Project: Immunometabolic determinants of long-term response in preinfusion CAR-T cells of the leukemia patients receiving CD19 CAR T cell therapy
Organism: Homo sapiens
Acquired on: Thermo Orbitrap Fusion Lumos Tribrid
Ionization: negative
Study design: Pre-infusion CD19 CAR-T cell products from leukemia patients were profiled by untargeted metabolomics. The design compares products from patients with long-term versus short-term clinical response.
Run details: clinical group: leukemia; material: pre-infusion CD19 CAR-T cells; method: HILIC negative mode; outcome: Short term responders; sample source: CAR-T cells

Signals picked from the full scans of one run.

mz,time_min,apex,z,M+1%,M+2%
647.1079,7.20,2.2e5,1,22,-
91.0301,7.20,1.3e5,-,-,-
729.1114,7.20,1.1e5,1,23,-
111.0200,7.21,2.9e5,-,-,-
93.0094,7.21,7.5e4,-,-,-
583.0677,7.21,5.0e4,-,-,-
373.0664,7.21,3.6e4,-,-,-
255.0557,7.22,2.9e5,-,-,-
88.0040,7.22,2.6e5,-,-,-
257.0279,7.22,1.7e5,-,-,-
101.0244,7.22,1.6e5,-,-,-
103.0037,7.22,1.5e5,-,-,-
337.0589,7.22,1.4e5,-,-,-
175.0247,7.22,1.2e5,-,-,-
116.0353,7.22,1.2e5,-,-,-
215.0173,7.22,8.3e4,-,-,-
419.0622,7.22,8.2e4,-,-,-
79.9571,7.22,7.6e4,-,-,-
158.9391,7.22,5.6e4,-,-,-
501.0649,7.22,5.0e4,-,-,-
88.0670,7.22,4.3e4,-,-,-
72.9931,7.23,1.4e5,-,-,-
106.0776,7.23,6.7e4,-,-,-
150.0673,7.23,5.2e4,-,-,-
433.1333,7.23,3.8e4,-,-,-
266.0817,7.24,4.7e4,-,-,-
202.2489,7.24,3.2e4,-,-,-
126.0310,7.24,3.2e4,-,-,-
150.0019,7.24,2.8e4,-,-,-
111.0200,7.25,2.9e5,-,-,-
116.0254,7.25,2.3e5,-,-,-
115.0401,7.25,2.2e5,-,-,-
91.0301,7.25,1.4e5,-,-,-
133.0142,7.25,1.4e5,-,-,-
138.0197,7.25,6.8e4,-,-,-
319.0855,7.25,5.4e4,-,-,-
604.9562,7.25,4.8e4,-,-,-
73.0294,7.26,2.5e5,-,-,-
282.9577,7.26,2.9e4,-,-,-
72.9930,7.27,1.6e5,-,-,-
197.9637,7.27,7.9e4,-,-,-
249.0612,7.27,5.2e4,-,-,-
141.0318,7.27,3.2e4,-,-,-
151.0402,7.27,2.9e4,-,-,-
522.9523,7.28,8.0e4,-,-,-
126.9050,7.28,2.9e4,-,-,-
440.9494,7.29,1.2e5,-,-,-
522.8980,7.29,4.7e4,-,-,-
358.9460,7.30,1.8e5,1,16,-
300.9916,7.30,1.0e5,-,-,-
127.0149,7.30,8.5e4,-,-,-
156.0302,7.30,3.7e4,-,-,-
112.9993,7.31,2.8e5,1,6,-
129.0557,7.31,1.9e5,-,-,-
101.0244,7.31,1.5e5,1,10,-
91.0302,7.31,1.4e5,-,-,-
201.6833,7.33,1.4e5,-,-,-
202.8098,7.33,7.1e4,-,-,-
135.0506,7.34,6.4e4,-,-,-
121.0445,7.35,2.1e5,-,-,-
129.0557,7.35,2.0e5,-,-,-
120.0568,7.35,3.6e4,-,-,-
295.0500,7.36,3.1e5,1,6,35
202.4738,7.36,2.1e5,-,-,-
411.0567,7.36,1.7e5,1,22,-
79.9572,7.36,1.6e5,-,-,-
202.0994,7.36,1.5e5,-,-,-
579.1754,7.36,1.3e5,-,-,-
122.9758,7.36,1.2e5,-,-,-
202.1057,7.36,1.1e5,-,-,-
135.0300,7.36,9.0e4,-,-,-
661.1798,7.36,8.8e4,-,-,-
333.0738,7.36,8.4e4,-,-,-
89.8136,7.36,7.7e4,-,-,-
267.0654,7.36,7.6e4,-,-,-
202.0388,7.36,7.3e4,-,-,-
141.0300,7.36,6.2e4,-,-,-
475.1902,7.36,5.6e4,-,-,-
453.1038,7.36,5.6e4,-,-,-
489.0336,7.36,4.9e4,-,-,-
743.1812,7.36,4.9e4,-,-,-
237.5936,7.36,3.8e4,-,-,-
201.0771,7.36,2.9e4,-,-,-
73.0295,7.37,3.2e5,-,-,-
72.9931,7.37,2.0e5,-,-,-
257.0278,7.37,1.9e5,-,-,-
235.0759,7.37,1.9e5,-,-,-
377.0998,7.37,1.5e5,-,-,-
259.0730,7.37,1.1e5,-,-,-
399.0816,7.37,1.1e5,-,-,-
335.0893,7.37,1.1e5,-,-,-
115.0513,7.37,6.8e4,-,-,-
295.0966,7.37,4.6e4,-,-,-
211.0753,7.37,4.2e4,-,-,-
251.0701,7.37,3.4e4,-,-,-
111.0200,7.38,3.0e5,-,-,-
199.0361,7.38,3.1e4,-,-,-
92.9749,7.39,3.9e4,-,-,-
177.0205,7.39,2.9e4,-,-,-
91.0302,7.39,1.5e5,-,-,-
